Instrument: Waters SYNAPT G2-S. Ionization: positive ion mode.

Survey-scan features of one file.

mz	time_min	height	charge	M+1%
227.138	0.76	2.0e3	-	-
234.148	0.78	2.0e4	1	15
123.055	0.78	1.4e4	-	-
295.077	0.78	1.3e4	-	-
298.200	0.78	1.0e4	-	-
345.154	0.78	8.2e3	-	-
219.137	0.78	7.2e3	-	-
215.084	0.78	6.6e3	-	-
411.182	0.78	6.5e3	-	-
127.039	0.78	6.5e3	-	-
360.146	0.78	6.0e3	-	-
151.111	0.78	5.4e3	-	-
268.153	0.78	5.2e3	-	-
356.242	0.78	4.7e3	-	-
174.091	0.78	4.5e3	-	-
126.022	0.78	4.3e3	-	-
198.123	0.78	4.3e3	-	-
237.122	0.78	4.0e3	-	-
379.167	0.78	3.8e3	-	-
231.139	0.78	3.6e3	-	-
265.153	0.78	3.6e3	-	-
177.127	0.78	3.5e3	-	-
121.064	0.78	3.5e3	-	-
149.096	0.78	3.4e3	-	-
189.101	0.78	3.3e3	-	-
235.132	0.78	3.2e3	-	-
241.142	0.78	3.1e3	-	-
342.135	0.78	3.0e3	-	-
191.106	0.78	3.0e3	-	-
211.108	0.78	2.8e3	-	-
226.179	0.78	2.8e3	-	-
226.143	0.78	2.8e3	-	-
133.101	0.78	2.7e3	-	-
313.069	0.78	2.6e3	-	-
238.144	0.78	2.6e3	-	-
326.195	0.78	2.6e3	-	-
163.111	0.78	2.5e3	-	-
167.081	0.78	2.4e3	-	-
205.121	0.78	2.4e3	-	-
135.080	0.78	2.2e3	-	-
135.116	0.78	2.2e3	-	-
209.152	0.78	2.2e3	-	-
197.128	0.78	2.2e3	-	-
216.138	0.78	2.2e3	-	-
180.112	0.78	2.2e3	-	-
235.107	0.78	2.1e3	-	-
302.103	0.78	2.1e3	-	-
217.122	0.78	2.1e3	-	-
228.158	0.78	2.1e3	-	-
254.174	0.78	2.1e3	-	-
147.116	0.78	2.1e3	-	-
109.101	0.78	2.1e3	-	-
240.158	0.78	2.0e3	-	-
229.122	0.78	2.0e3	-	-
263.163	0.78	2.0e3	-	-
151.075	0.78	2.0e3	-	-
250.142	0.78	1.9e3	-	-
207.137	0.78	1.9e3	-	-
159.116	0.78	1.9e3	-	-
292.153	0.78	1.9e3	-	-
398.251	0.80	8.8e3	-	-
245.094	0.80	7.8e3	-	-
278.136	0.80	7.1e3	-	-
252.159	0.80	4.5e3	-	-
266.137	0.80	4.4e3	-	-
256.153	0.80	4.3e3	-	-
402.283	0.80	3.6e3	-	-
239.138	0.80	3.0e3	-	-
412.141	0.80	2.8e3	-	-
244.153	0.80	2.8e3	-	-
294.109	0.80	2.7e3	-	-
330.227	0.80	2.5e3	-	-
279.157	0.80	2.3e3	-	-
238.105	0.80	2.3e3	-	-
310.161	0.81	1.8e4	1	16
153.065	0.81	1.5e4	1	8
270.169	0.81	6.2e3	-	-
345.186	0.81	2.9e3	-	-
188.073	0.84	1.9e4	-	-
264.120	0.84	4.2e3	-	-
242.138	0.84	2.5e3	-	-
142.068	0.84	2.2e3	-	-
136.039	0.86	2.9e4	1	7
211.118	0.86	4.2e3	-	-
332.330	0.88	2.2e4	1	21
374.252	0.88	9.7e3	1	21
154.049	0.88	5.5e3	1	9
297.143	0.93	2.1e3	1	15
832.237	0.98	3.3e3	1	77
758.217	1.00	4.6e3	-	-
142.086	1.00	2.0e3	-	-
684.199	1.01	5.3e3	1	64
760.216	1.01	2.9e3	-	-
610.181	1.03	2.5e3	-	-
514.532	1.07	4.5e3	1	41
458.470	1.07	3.8e3	1	42
486.501	1.07	2.8e3	1	36
298.096	1.08	2.6e3	1	12
140.070	1.08	2.5e3	-	-
136.061	1.08	1.9e3	-	-
